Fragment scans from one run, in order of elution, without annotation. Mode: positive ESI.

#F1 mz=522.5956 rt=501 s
mz|Relative %
77.050|12
139.119|10
184.074|10
190.121|11
280.169|13
334.329|13
447.268|12
519.255|12
520.268|19
522.592|100

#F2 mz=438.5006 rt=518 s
mz|Relative %
98.990|16
131.086|16
141.017|15
141.048|14
143.100|25
184.071|14
232.058|14
256.104|13
420.326|15
438.503|100

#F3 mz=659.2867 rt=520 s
mz|Relative %
159.086|6
195.128|5
334.310|5
339.034|5
508.794|6
527.180|6
583.244|5
655.676|6
656.389|5
659.286|100

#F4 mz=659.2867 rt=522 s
mz|Relative %
140.065|8
174.081|9
184.076|17
204.086|8
234.174|8
541.363|9
582.247|11
639.311|11
657.378|8
659.287|100

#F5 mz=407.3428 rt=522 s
mz|Relative %
63.035|6
140.145|7
148.125|7
184.074|31
185.075|9
197.923|7
264.268|6
265.269|6
277.252|7
407.343|100

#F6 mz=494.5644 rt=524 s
mz|Relative %
99.083|4
122.020|5
184.071|5
185.138|5
219.182|5
240.266|5
270.322|5
271.316|4
325.383|5
494.565|100

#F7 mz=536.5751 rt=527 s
mz|Relative %
175.140|11
282.276|13
284.293|25
299.300|10
376.701|11
397.368|40
398.370|18
522.551|10
534.527|10
536.575|100

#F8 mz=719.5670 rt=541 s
mz|Relative %
86.098|4
109.102|4
184.075|100
185.077|9
239.243|3
575.503|17
576.507|5
577.518|15
578.519|6
579.527|4

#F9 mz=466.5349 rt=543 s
mz|Relative %
95.086|12
140.068|11
173.023|11
199.053|16
239.159|14
308.204|11
353.225|10
353.257|10
458.674|10
466.532|100

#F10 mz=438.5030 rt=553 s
mz|Relative %
97.128|12
131.000|8
131.994|8
133.064|9
184.077|7
204.180|11
226.248|10
242.283|8
421.342|8
438.501|100

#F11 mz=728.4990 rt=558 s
mz|Relative %
117.093|6
139.959|6
175.136|7
184.075|100
185.081|7
215.144|10
244.165|6
588.455|8
588.533|8
589.555|6

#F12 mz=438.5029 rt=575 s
mz|Relative %
95.086|8
132.104|9
209.124|9
213.008|9
233.740|9
242.280|14
279.222|10
295.321|8
306.980|9
438.504|100

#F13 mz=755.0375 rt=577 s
mz|Relative %
117.094|12
175.132|16
184.074|100
186.125|34
200.133|10
244.169|12
389.250|9
694.511|15
753.457|10
753.507|10

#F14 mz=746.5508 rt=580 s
mz|Relative %
117.093|32
175.132|42
184.075|66
186.122|31
233.176|27
291.215|24
603.535|89
604.540|44
605.550|100
606.559|59

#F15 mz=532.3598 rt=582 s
mz|Relative %
184.069|31
195.103|29
210.120|29
284.293|34
309.192|28
361.290|28
377.206|32
530.343|60
530.529|100
532.365|88

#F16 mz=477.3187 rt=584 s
mz|Relative %
110.069|44
125.080|39
125.133|39
153.060|100
171.071|65
180.102|43
306.169|42
359.321|40
365.194|48
477.320|91

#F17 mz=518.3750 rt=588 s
mz|Relative %
270.312|47
305.133|46
307.109|20
361.192|100
361.254|22
362.201|28
417.251|34
473.316|22
476.385|20
515.350|65

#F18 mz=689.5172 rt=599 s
mz|Relative %
117.093|12
165.161|19
184.072|26
369.299|11
396.289|11
578.263|11
600.506|11
686.442|15
687.559|14
689.515|100

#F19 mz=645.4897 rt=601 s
mz|Relative %
125.096|13
133.092|13
264.267|51
282.278|15
284.298|12
292.288|12
643.467|16
643.516|15
643.613|13
645.490|100

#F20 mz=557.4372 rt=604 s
mz|Relative %
120.086|9
166.053|9
173.099|8
270.315|10
282.285|8
334.732|9
475.310|9
510.540|8
538.564|9
557.440|100

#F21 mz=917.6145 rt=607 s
mz|Relative %
415.176|86
471.235|81
527.301|100
528.306|63
563.223|44
581.232|71
637.298|66
638.297|44
694.371|45
780.563|40

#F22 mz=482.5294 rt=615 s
mz|Relative %
99.119|10
133.085|11
254.286|30
268.300|10
441.311|13
464.520|17
465.518|12
480.507|16
480.547|100
482.532|53

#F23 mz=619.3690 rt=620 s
mz|Relative %
155.108|28
193.156|28
252.271|50
264.268|34
282.280|29
283.279|29
455.989|28
616.590|28
617.514|39
619.370|100

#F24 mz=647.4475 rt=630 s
mz|Relative %
82.948|17
149.131|19
262.254|39
264.267|100
282.276|25
315.081|18
644.592|21
645.483|17
645.588|17
647.439|61

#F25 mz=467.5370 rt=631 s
mz|Relative %
128.144|14
214.253|20
239.236|14
242.290|18
254.292|13
269.310|15
270.311|13
322.349|22
326.299|18
467.539|100

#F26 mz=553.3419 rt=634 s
mz|Relative %
418.393|13
441.217|20
442.223|12
457.525|13
497.279|100
497.352|15
498.283|34
499.275|15
550.627|58
551.625|20

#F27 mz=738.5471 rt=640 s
mz|Relative %
135.127|3
184.076|18
313.207|3
576.502|4
599.495|7
600.514|5
734.540|4
735.444|9
736.458|6
738.549|100

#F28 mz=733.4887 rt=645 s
mz|Relative %
115.077|17
184.007|12
184.073|100
235.161|12
428.274|10
481.344|11
615.506|18
618.514|12
730.667|12
733.487|14

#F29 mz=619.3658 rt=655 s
mz|Relative %
195.784|14
264.270|27
265.272|25
274.936|13
539.994|13
558.002|17
573.351|16
616.576|20
617.597|18
619.360|100

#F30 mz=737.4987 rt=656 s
mz|Relative %
164.010|15
184.075|100
186.083|12
258.173|14
262.226|13
619.518|19
733.487|14
734.560|14
735.448|33
735.498|18

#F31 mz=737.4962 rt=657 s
mz|Relative %
95.086|16
132.089|16
164.008|21
184.073|100
233.076|16
239.232|15
362.307|15
599.508|17
695.460|15
735.454|51

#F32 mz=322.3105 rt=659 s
mz|Relative %
55.053|10
98.065|9
110.060|9
111.066|11
124.079|11
152.109|10
225.116|10
236.812|9
279.098|9
322.311|100

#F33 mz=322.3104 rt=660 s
mz|Relative %
97.053|8
98.057|11
110.061|29
124.077|18
137.140|9
153.116|9
168.966|9
190.870|8
279.248|7
322.312|100

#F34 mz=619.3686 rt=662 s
mz|Relative %
123.116|24
249.056|24
262.136|21
264.269|100
493.439|22
540.015|29
558.010|24
616.565|27
617.450|22
619.366|76

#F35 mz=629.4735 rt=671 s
mz|Relative %
195.011|12
231.148|11
246.989|12
315.196|16
319.231|13
524.654|11
546.360|11
569.464|15
627.532|18
629.474|100

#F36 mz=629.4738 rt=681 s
mz|Relative %
226.948|7
265.254|6
313.276|6
314.280|8
319.216|6
567.810|6
584.096|6
611.683|6
627.504|6
629.473|100

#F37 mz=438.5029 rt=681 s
mz|Relative %
87.041|11
178.980|8
186.219|15
214.252|9
233.244|10
242.292|9
255.147|10
270.318|9
396.411|7
438.504|100

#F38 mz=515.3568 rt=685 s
mz|Relative %
223.881|14
284.260|13
289.790|17
300.289|13
336.824|14
380.224|15
411.277|14
469.362|22
513.375|14
515.356|100

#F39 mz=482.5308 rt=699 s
mz|Relative %
226.256|19
228.243|13
254.286|13
255.296|20
256.265|26
270.196|12
442.996|14
480.514|55
480.552|75
482.526|100

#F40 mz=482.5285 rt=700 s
mz|Relative %
226.254|16
254.282|15
256.266|11
284.290|10
418.202|10
465.523|11
480.124|10
480.514|100
480.548|43
482.532|89

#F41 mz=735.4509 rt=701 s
mz|Relative %
87.047|20
109.112|20
164.009|24
172.195|17
184.076|100
185.076|29
316.290|19
493.461|21
597.482|31
735.458|94

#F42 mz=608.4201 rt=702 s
mz|Relative %
85.103|9
167.072|10
255.230|8
270.319|8
296.207|9
299.190|10
345.148|8
499.516|8
605.477|9
608.420|100

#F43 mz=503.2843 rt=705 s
mz|Relative %
210.893|14
262.229|18
357.195|13
423.001|12
435.255|15
457.280|34
461.420|13
501.347|11
501.530|18
503.284|100

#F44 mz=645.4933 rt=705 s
mz|Relative %
184.892|7
252.276|8
258.164|7
262.252|8
264.273|8
284.954|7
586.430|7
608.424|100
608.527|8
609.423|11

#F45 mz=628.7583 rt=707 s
mz|Relative %
110.967|62
115.080|58
145.086|100
175.133|60
187.129|59
279.234|71
409.275|100
530.367|77
531.383|66
586.442|100

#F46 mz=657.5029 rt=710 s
mz|Relative %
115.970|11
138.094|13
186.121|11
319.218|16
340.297|12
378.272|10
616.490|10
654.602|12
654.922|11
657.504|100

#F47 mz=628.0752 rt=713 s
mz|Relative %
133.099|63
148.123|63
200.125|74
313.276|82
375.251|100
421.514|71
586.436|78
591.495|80
592.511|72
625.380|76

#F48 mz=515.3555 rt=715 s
mz|Relative %
95.090|13
103.082|15
110.036|14
199.072|14
218.926|13
256.264|20
331.848|14
471.427|14
494.327|13
515.355|100

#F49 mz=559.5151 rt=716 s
mz|Relative %
96.983|24
175.111|25
264.267|23
303.181|26
321.201|29
399.191|23
515.323|35
539.357|25
557.556|31
559.519|100

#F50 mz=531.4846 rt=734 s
mz|Relative %
109.101|14
150.140|13
184.887|15
251.134|14
284.286|13
488.479|14
528.523|15
528.605|13
529.520|15
531.486|100

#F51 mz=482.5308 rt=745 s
mz|Relative %
222.070|16
249.066|15
254.284|43
270.322|15
284.260|15
313.274|15
416.947|14
464.519|16
480.550|92
482.530|100

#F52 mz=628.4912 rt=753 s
mz|Relative %
87.051|7
252.263|6
264.242|7
324.137|8
377.172|7
546.980|10
560.502|100
561.503|42
562.511|14
625.312|8

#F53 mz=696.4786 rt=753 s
mz|Relative %
87.047|27
203.125|14
243.212|11
247.118|11
287.193|13
342.885|12
538.593|13
560.501|100
561.506|81
562.519|14

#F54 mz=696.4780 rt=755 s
mz|Relative %
87.045|16
295.239|11
320.212|16
371.775|9
399.228|10
559.806|10
560.501|100
561.508|36
592.124|10
694.638|20

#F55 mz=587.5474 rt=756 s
mz|Relative %
99.081|31
122.070|18
135.976|20
333.152|14
388.265|14
392.468|13
473.344|15
500.097|15
570.746|15
587.546|100

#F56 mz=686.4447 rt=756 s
mz|Relative %
147.056|20
252.184|20
317.209|26
560.499|100
561.507|56
562.498|19
649.279|17
670.037|17
683.232|17
683.378|19

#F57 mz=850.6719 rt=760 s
mz|Relative %
145.092|15
371.242|14
522.953|14
561.510|14
597.492|19
598.480|11
673.634|14
807.999|11
848.649|21
850.670|100

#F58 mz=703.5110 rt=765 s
mz|Relative %
151.094|12
175.125|12
184.075|100
203.165|12
322.201|14
400.250|12
459.416|12
591.482|13
687.534|12
703.513|39

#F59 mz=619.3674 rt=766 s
mz|Relative %
154.129|14
200.069|15
283.165|14
377.322|11
378.377|13
540.005|13
560.503|44
615.574|22
616.585|32
619.365|100

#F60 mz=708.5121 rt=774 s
mz|Relative %
439.205|9
495.266|73
496.270|17
497.266|12
551.328|84
552.332|26
607.391|100
608.395|32
663.455|56
664.455|45

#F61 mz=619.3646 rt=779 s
mz|Relative %
250.265|12
264.263|14
304.182|16
351.961|13
478.010|12
515.317|12
614.567|12
615.561|13
616.581|24
619.371|100

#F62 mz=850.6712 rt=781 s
mz|Relative %
146.984|29
168.132|21
185.125|16
186.105|18
444.133|17
582.388|16
723.482|17
781.555|23
846.600|17
850.672|100

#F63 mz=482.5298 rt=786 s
mz|Relative %
153.109|16
161.144|15
201.088|14
226.257|19
243.848|18
367.883|15
464.522|22
480.372|14
480.550|100
482.533|52

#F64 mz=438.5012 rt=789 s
mz|Relative %
80.949|5
96.091|6
125.098|5
214.254|6
242.248|5
243.119|5
281.201|6
288.150|5
405.430|6
438.501|100

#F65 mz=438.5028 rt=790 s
mz|Relative %
157.978|12
158.964|10
176.070|9
183.045|13
214.257|9
218.932|9
236.987|11
242.288|10
243.963|8
438.501|100

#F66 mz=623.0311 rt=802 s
mz|Relative %
97.103|32
175.037|36
264.270|36
352.981|35
393.972|43
455.984|41
477.987|46
540.011|71
558.011|78
623.027|100

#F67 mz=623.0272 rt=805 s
mz|Relative %
196.040|45
320.671|51
415.973|72
455.986|51
475.994|77
477.991|65
515.186|46
540.005|100
558.013|81
563.216|45

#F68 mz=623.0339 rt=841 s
mz|Relative %
103.026|20
129.942|19
349.964|17
393.966|18
457.980|19
477.991|36
540.009|100
541.002|26
558.021|35
623.036|49

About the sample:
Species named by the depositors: Homo sapiens
Mass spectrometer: maXis
Preparation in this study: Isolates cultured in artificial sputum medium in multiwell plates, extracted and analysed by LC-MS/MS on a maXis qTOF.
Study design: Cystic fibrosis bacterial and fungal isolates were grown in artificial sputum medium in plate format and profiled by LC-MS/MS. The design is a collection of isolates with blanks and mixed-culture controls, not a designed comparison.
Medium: artificial sputum medium
Material: culture
Project: CF Strains ASM Media
